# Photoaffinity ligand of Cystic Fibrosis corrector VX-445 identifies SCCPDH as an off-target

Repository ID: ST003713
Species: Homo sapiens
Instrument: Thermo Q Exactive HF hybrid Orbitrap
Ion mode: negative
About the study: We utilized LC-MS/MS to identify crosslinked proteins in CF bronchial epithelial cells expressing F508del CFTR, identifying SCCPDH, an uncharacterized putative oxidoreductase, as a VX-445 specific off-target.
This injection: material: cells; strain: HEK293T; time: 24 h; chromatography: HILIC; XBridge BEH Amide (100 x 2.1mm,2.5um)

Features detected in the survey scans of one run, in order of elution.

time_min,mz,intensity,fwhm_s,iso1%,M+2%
11.70,112.985,2.0e5,6,-,-
11.71,106.041,5.7e4,6,-,-
11.71,78.959,1.8e5,3,-,-
11.72,132.867,6.4e4,2,-,-
11.73,146.961,9.2e4,10,-,-
11.75,132.867,6.7e4,2,-,-
11.75,121.040,2.6e4,2,-,-
11.80,78.959,1.8e5,11,-,-
11.80,158.978,4.9e4,11,-,-
11.80,191.019,1.3e5,8,-,-
11.80,132.867,6.8e4,2,-,-
11.81,107.025,4.7e4,6,-,-
11.83,91.030,2.7e4,2,-,-
11.84,109.040,3.5e4,13,-,-
11.84,683.270,2.8e4,9,-,-
11.85,338.989,1.3e5,10,-,-
11.87,91.030,3.0e4,9,-,-
11.88,116.928,6.9e4,9,-,-
11.89,146.961,7.5e4,2,-,-
11.91,191.019,1.5e5,8,-,-
11.94,194.946,3.0e4,170,-,-
11.96,78.959,1.8e5,5,-,-
11.96,90.010,5.6e4,20,-,-
11.96,191.019,1.6e5,2,-,-
11.96,116.928,7.0e4,6,-,-
11.98,191.019,1.6e5,2,-,-
12.00,91.030,2.7e4,4,-,-
12.04,132.867,7.0e4,15,-,-
12.04,106.041,6.1e4,7,-,-
12.05,146.961,6.8e4,10,-,-
12.07,158.978,4.6e4,68,-,-
12.08,132.867,7.9e4,4,-,-
12.08,107.025,4.9e4,11,-,-
12.09,90.010,5.0e4,3,-,-
12.09,78.959,1.7e5,5,-,-
12.09,90.010,5.3e4,3,-,-
12.09,91.030,2.9e4,8,-,-
12.10,112.985,2.0e5,8,-,-
12.11,107.025,5.0e4,2,-,-
12.13,191.019,1.7e5,8,-,-
12.15,116.928,6.6e4,5,-,-
12.16,112.985,1.9e5,1,-,-
12.16,78.959,1.7e5,6,-,-
12.16,134.047,6.4e4,37,-,-
12.16,90.010,6.1e4,5,-,-
12.16,107.025,4.9e4,3,-,-
12.16,89.024,2.8e5,2,-,-
12.16,132.867,7.8e4,3,-,-
12.16,109.040,3.9e4,16,-,-
12.17,91.030,2.9e4,2,-,-
12.18,146.961,5.8e4,8,-,-
12.18,112.985,2.1e5,5,-,-
12.18,134.046,6.3e4,2,-,-
12.20,90.010,6.2e4,4,-,-
12.20,91.030,2.7e4,5,-,-
12.20,116.928,6.1e4,2,-,-
12.21,116.928,6.4e4,4,-,-
12.21,134.047,5.9e4,3,-,-
12.21,121.040,3.0e4,27,-,-
12.24,106.041,6.0e4,2,-,-
12.25,116.928,6.4e4,1,-,-
12.26,90.010,5.5e4,2,-,-
12.27,91.030,2.9e4,2,-,-
12.27,89.024,2.7e5,6,-,-
12.27,78.959,1.7e5,6,-,-
12.28,116.928,6.1e4,4,-,-
12.28,132.867,8.5e4,1,-,-
12.29,112.985,2.0e5,7,-,-
12.31,91.030,2.7e4,2,-,-
12.31,132.867,8.5e4,5,-,-
12.31,90.010,5.6e4,8,-,-
12.31,146.961,5.5e4,6,-,-
12.32,107.025,5.1e4,7,-,-
12.34,106.041,8.9e4,4,-,-
12.35,116.928,5.7e4,2,-,-
12.36,104.025,4.1e4,17,8,-
12.36,191.019,2.0e5,4,-,-
12.39,116.928,5.8e4,4,-,-
12.39,146.961,5.2e4,18,-,-
12.40,132.867,8.5e4,3,-,-
12.41,107.025,5.0e4,2,-,-
12.44,95.025,3.5e4,54,-,-
12.46,90.010,6.4e4,11,-,-
12.47,191.019,2.0e5,7,-,-
12.48,190.928,5.9e4,44,-,-
12.48,91.030,3.1e4,12,-,-
12.49,547.958,8.4e4,304,-,-
12.49,116.928,5.6e4,3,-,-
12.50,134.047,6.7e4,4,-,-
12.51,121.040,3.2e4,27,-,-
12.55,107.025,5.0e4,5,-,-
12.55,109.040,3.9e4,9,-,-
12.57,146.938,4.3e4,67,-,-
12.58,104.025,4.4e4,12,-,-
12.58,134.047,6.6e4,11,-,-
12.59,132.867,8.1e4,2,-,-
12.59,91.030,2.9e4,5,-,-
12.60,191.019,2.2e5,7,-,-
12.60,90.010,5.1e4,1,7,-
12.61,190.928,6.0e4,8,-,-
12.61,216.928,3.2e4,95,-,-
12.63,132.867,8.9e4,3,-,-
12.63,91.030,2.7e4,3,-,-
12.64,112.985,2.0e5,5,-,-
12.64,164.957,3.4e4,74,-,-
12.65,78.959,1.6e5,8,-,-
12.66,132.867,9.4e4,5,-,-
12.67,107.025,5.1e4,6,-,-
12.67,190.928,6.3e4,4,-,-
12.67,91.030,2.7e4,3,-,-
12.68,112.985,2.0e5,3,-,-
12.74,91.030,2.6e4,2,-,-
12.74,109.040,3.9e4,18,-,-
12.75,112.985,2.0e5,6,-,-
12.77,107.025,5.1e4,6,-,-
12.78,78.959,1.6e5,8,-,-
12.78,132.867,9.5e4,4,-,-
12.78,190.928,6.8e4,8,-,-
12.78,136.863,2.9e4,96,-,-
12.80,116.928,5.7e4,13,-,-
12.81,146.961,4.2e4,8,-,-
12.82,91.030,3.1e4,9,-,-
12.85,90.010,5.6e4,6,-,-
12.85,190.928,6.4e4,10,-,-
12.85,107.025,5.0e4,1,7,-
12.89,89.025,2.8e5,4,-,-
12.89,112.985,2.2e5,13,-,-
12.90,78.959,1.6e5,3,-,-
12.90,134.864,5.5e4,108,-,-
12.90,89.024,2.8e5,1,-,-
12.90,132.867,9.4e4,2,-,-
12.91,78.959,1.6e5,9,-,-
12.92,191.019,2.3e5,18,-,-
12.93,89.024,2.8e5,2,-,-
12.93,91.030,3.0e4,2,-,-
12.94,132.867,9.0e4,2,-,-
12.95,90.010,5.4e4,4,-,-
12.97,191.019,2.3e5,3,-,-
12.97,91.030,3.0e4,1,-,-
12.99,78.959,1.6e5,2,-,-
12.99,134.047,7.1e4,19,-,-
13.01,191.019,2.5e5,6,-,-
13.02,107.025,5.5e4,11,6,-
13.02,146.961,4.2e4,17,-,-
13.02,89.024,2.6e5,4,-,-
13.02,190.928,6.6e4,5,-,-
13.02,146.938,4.9e4,50,-,-
13.03,132.867,9.1e4,3,-,-
13.03,134.047,7.3e4,6,-,-
13.03,91.030,3.1e4,8,-,-
13.06,132.867,8.8e4,3,-,-
13.07,107.025,5.4e4,11,-,-
13.07,132.867,9.4e4,5,-,-
13.08,78.959,1.6e5,9,-,-
13.08,109.040,4.0e4,14,-,-
13.11,90.010,5.8e4,7,-,-
13.12,116.928,5.3e4,6,-,-
13.13,134.047,6.6e4,1,-,-
13.13,95.025,3.7e4,44,-,-
13.13,191.019,2.5e5,3,-,-
13.14,190.928,6.7e4,6,-,-
13.15,89.024,2.8e5,6,-,-
13.16,106.041,8.7e4,16,-,-
13.16,90.010,5.5e4,3,-,-
13.16,116.928,5.2e4,3,-,-
13.17,191.019,2.5e5,3,-,-
13.17,134.047,6.6e4,3,-,-
13.17,104.025,4.4e4,5,-,-
13.17,91.030,3.3e4,10,-,-
13.19,78.959,1.5e5,4,-,-
13.19,132.867,9.8e4,5,-,-
13.19,112.985,2.1e5,5,-,-
13.19,116.928,5.1e4,2,-,-
13.21,158.978,3.6e4,13,-,-
13.21,164.957,3.5e4,47,-,-
13.24,190.928,7.3e4,5,-,-
13.26,78.959,1.6e5,5,-,-
13.27,121.040,3.3e4,48,-,-
13.27,132.867,9.6e4,2,-,-
13.28,132.867,9.3e4,2,-,-
13.30,106.041,6.9e4,14,-,-
13.31,116.928,1.6e5,1,-,-
13.31,100.933,5.2e4,1,-,-
13.31,115.920,2.6e4,1,-,-
13.32,107.025,5.2e4,8,-,-
13.33,134.047,7.1e4,9,-,-
13.34,132.867,9.3e4,2,-,-
13.35,112.985,2.1e5,15,-,-
13.35,134.047,6.7e4,2,-,-
13.39,132.867,9.3e4,3,-,-
13.39,91.030,3.2e4,10,-,-
13.39,107.025,5.1e4,3,-,-
13.39,95.025,3.5e4,18,-,-
13.39,90.010,5.7e4,4,-,-
13.41,132.867,9.0e4,3,-,-
13.42,78.959,1.5e5,11,-,-
13.42,109.040,4.5e4,33,-,-
13.44,190.928,6.6e4,7,-,-
13.44,576.912,2.9e4,183,-,-
13.45,190.928,6.5e4,1,-,-
13.48,191.019,2.7e5,2,-,-
13.48,90.010,5.9e4,4,-,-
13.49,158.978,3.5e4,26,-,-
13.49,116.928,5.3e4,2,-,-
13.51,116.928,5.4e4,2,-,-
13.52,78.959,1.5e5,2,-,-
13.52,146.938,4.6e4,36,-,-
13.53,112.985,2.1e5,4,-,-
13.53,134.047,6.8e4,9,-,-
13.53,90.010,5.9e4,8,-,-
13.54,78.959,1.5e5,2,-,-
13.54,106.041,7.8e4,7,-,-
13.54,111.008,2.5e4,5,-,-
13.54,604.907,4.2e4,159,-,-
13.55,107.025,5.4e4,13,-,-
13.55,164.957,3.4e4,6,-,-
13.56,190.928,6.1e4,3,-,-
13.56,216.928,2.9e4,250,-,-
13.57,191.019,2.7e5,6,-,-
13.58,190.928,6.4e4,4,-,-
13.58,106.041,5.9e4,4,-,-
13.58,91.030,3.3e4,3,-,-
13.59,132.867,9.4e4,9,-,-
13.59,112.985,2.1e5,1,-,-
13.60,89.024,2.6e5,4,-,-
13.60,95.025,3.2e4,6,-,-
13.61,191.019,2.6e5,2,-,-
13.61,134.047,7.1e4,1,-,-
13.61,116.928,5.5e4,6,-,-
13.62,132.867,8.7e4,1,-,-
13.64,132.867,8.6e4,3,-,-
13.64,107.025,5.2e4,2,-,-
13.65,164.957,3.3e4,36,-,-
13.65,190.928,6.8e4,2,-,-
13.65,91.030,2.9e4,2,-,-
13.66,116.928,5.4e4,2,-,-
13.68,132.867,8.3e4,3,-,-
13.68,91.030,2.7e4,1,-,-
13.70,132.867,7.9e4,1,-,-
13.71,191.019,2.8e5,5,-,-
13.71,89.024,2.7e5,7,-,-
13.71,112.985,2.0e5,9,-,-
13.71,106.041,8.3e4,6,7,-
13.72,104.025,5.1e4,26,-,-
13.72,107.025,5.1e4,5,-,-
13.72,91.030,3.2e4,9,-,-
13.72,116.025,2.8e4,216,-,-
13.73,134.047,7.4e4,14,-,-
13.74,190.928,6.4e4,3,-,-
13.75,104.025,4.3e4,2,-,-
13.76,191.019,2.6e5,2,-,-
13.77,132.867,9.4e4,2,-,-
13.78,78.959,1.4e5,13,-,-
13.79,90.010,5.8e4,4,-,-
13.79,191.019,2.4e5,2,-,-
13.80,116.928,5.5e4,4,-,-
13.81,106.041,7.1e4,5,-,-
13.81,107.025,5.7e4,7,-,-
13.81,112.985,2.1e5,3,-,-
13.81,132.867,8.4e4,3,-,-
13.82,90.010,5.7e4,2,-,-
13.82,116.928,5.4e4,1,-,-
13.83,146.961,3.6e4,21,-,-
13.84,191.019,2.5e5,5,-,-
13.85,190.928,6.3e4,5,-,-
13.86,89.024,2.7e5,13,-,-
13.86,112.985,2.1e5,5,-,-
13.86,104.025,4.6e4,9,-,-
13.87,134.047,7.4e4,6,-,-
13.87,91.030,2.9e4,2,-,-
13.88,90.010,6.3e4,3,-,-
13.88,109.040,4.0e4,15,-,-
13.88,95.025,3.6e4,13,-,-
13.88,94.005,2.6e4,374,-,-
13.88,107.025,5.6e4,5,-,-
13.89,106.041,8.0e4,6,-,-
13.90,91.030,3.0e4,3,-,-
13.90,191.019,2.4e5,2,-,-
13.91,90.010,6.1e4,8,-,-
13.93,158.978,3.4e4,140,-,-
13.93,95.025,3.4e4,5,-,-
13.94,132.867,9.5e4,7,-,-
13.96,132.867,8.9e4,2,-,-
13.96,107.025,5.4e4,7,9,-
13.97,91.030,3.0e4,3,-,-
13.97,190.928,6.3e4,6,-,-
13.99,91.030,3.0e4,3,-,-
14.00,146.965,3.6e4,117,-,-
14.00,132.867,9.1e4,4,-,-
14.01,146.961,3.4e4,32,-,-
14.02,134.047,7.1e4,5,-,-
14.03,78.959,1.4e5,10,-,-
14.03,191.019,2.4e5,5,-,-
14.05,121.040,3.6e4,39,8,-
14.05,106.041,8.6e4,2,-,-
14.06,91.030,3.3e4,2,-,-
14.06,134.047,6.8e4,3,-,-
14.06,116.928,6.6e4,4,-,-
14.06,109.040,4.1e4,12,-,-
14.09,106.041,8.0e4,4,-,-
14.09,104.025,4.6e4,17,-,-
14.11,132.867,8.9e4,4,-,-
14.11,146.938,4.4e4,5,-,-
14.11,95.025,3.6e4,11,-,-
14.11,190.928,6.8e4,4,-,-
14.11,107.025,5.4e4,5,-,-
14.12,191.019,2.4e5,4,-,-
14.12,89.024,2.6e5,2,-,-
14.12,91.030,3.3e4,3,-,-
14.13,90.010,5.8e4,2,6,-
14.14,89.024,2.7e5,2,-,-
14.14,190.928,6.5e4,5,-,-
14.14,90.010,6.1e4,16,6,-
14.15,107.025,5.8e4,1,-,-
14.16,78.959,1.4e5,17,-,-
14.16,116.025,2.6e4,11,-,-
14.17,132.867,8.7e4,1,-,-
14.20,91.030,3.4e4,8,-,-
14.21,191.019,2.3e5,13,-,-
14.21,89.024,2.6e5,6,-,-
14.21,112.985,2.0e5,3,-,-
14.21,104.025,4.5e4,10,9,-
14.25,116.928,5.5e4,3,-,-
14.27,164.956,3.4e4,15,-,-
14.28,132.867,9.2e4,4,-,-
14.29,112.985,2.2e5,16,-,-
14.30,89.024,2.6e5,3,-,-
14.30,106.041,5.6e4,2,-,-
14.31,95.025,3.5e4,9,-,-
14.32,107.025,6.3e4,12,-,-
14.33,106.041,7.2e4,2,-,-
14.33,146.938,4.7e4,16,-,-
14.34,132.867,9.1e4,4,-,-
14.34,116.928,5.7e4,6,-,-
14.36,109.040,4.4e4,12,-,-
14.37,89.024,2.5e5,7,-,-
14.37,91.030,3.4e4,8,-,-
14.37,78.959,1.3e5,3,-,-
14.37,106.041,7.2e4,3,-,-
14.38,134.047,7.3e4,8,-,-
14.38,191.019,2.2e5,2,-,-
14.40,106.041,7.8e4,2,-,-
14.40,174.956,2.8e5,2,-,-
14.40,116.928,5.1e4,1,-,-
14.41,190.928,6.2e4,4,-,-
14.43,106.040,6.5e4,1,-,-
14.43,121.040,3.5e4,14,-,-
14.44,190.928,6.3e4,1,-,-
14.45,134.047,7.1e4,3,-,-
14.45,116.928,5.3e4,4,-,-
14.46,91.030,3.3e4,2,-,-
14.46,132.867,9.6e4,10,-,-
14.47,89.024,2.6e5,22,-,-
14.47,90.010,6.1e4,3,-,-
14.47,190.928,6.4e4,1,-,-
14.48,78.959,1.3e5,8,-,-
14.48,107.025,5.7e4,8,-,-
14.48,146.965,4.7e4,30,-,-
14.49,134.047,7.0e4,6,-,-
14.51,121.040,3.3e4,2,-,-
14.52,190.928,6.8e4,4,-,-
14.52,109.040,4.5e4,15,-,-
14.53,106.041,8.1e4,6,-,-
14.53,95.025,3.8e4,12,-,-
14.53,174.956,2.8e5,2,-,-
14.53,116.928,6.8e4,5,-,-
14.53,107.025,5.7e4,4,-,-
14.53,146.938,4.7e4,20,-,-
14.53,91.030,3.3e4,6,-,-
14.53,112.985,2.1e5,5,-,-
14.56,164.957,3.3e4,17,-,-
14.58,134.047,7.6e4,10,-,-
14.58,146.961,3.0e4,35,-,-
14.59,112.985,2.2e5,2,-,-
14.59,132.867,9.5e4,5,-,-
14.60,107.025,5.7e4,3,-,-
14.60,174.956,2.8e5,4,-,-
14.61,116.928,6.3e4,2,-,-
14.62,91.030,3.3e4,3,-,-
14.62,106.041,7.0e4,2,-,-
14.63,116.928,6.0e4,1,-,-
14.64,174.956,2.7e5,3,-,-
14.64,121.040,3.4e4,10,-,-
14.64,91.030,3.4e4,3,-,-
14.65,112.985,2.1e5,2,-,-
14.65,146.965,4.7e4,8,-,-
14.66,106.041,7.3e4,2,-,-
14.67,104.025,4.8e4,19,-,-
14.68,112.985,2.0e5,1,-,-
14.68,191.019,1.9e5,2,-,-
14.69,174.956,2.7e5,4,-,-
14.69,90.010,6.1e4,10,-,-
14.69,107.025,5.6e4,4,-,-
14.72,106.041,8.0e4,6,-,-
14.72,109.040,4.6e4,9,-,-
14.72,112.985,2.2e5,7,-,-
14.72,91.030,3.3e4,3,-,-
14.73,106.041,6.7e4,2,-,-
14.74,146.965,4.8e4,3,-,-
14.74,91.030,3.2e4,4,-,-
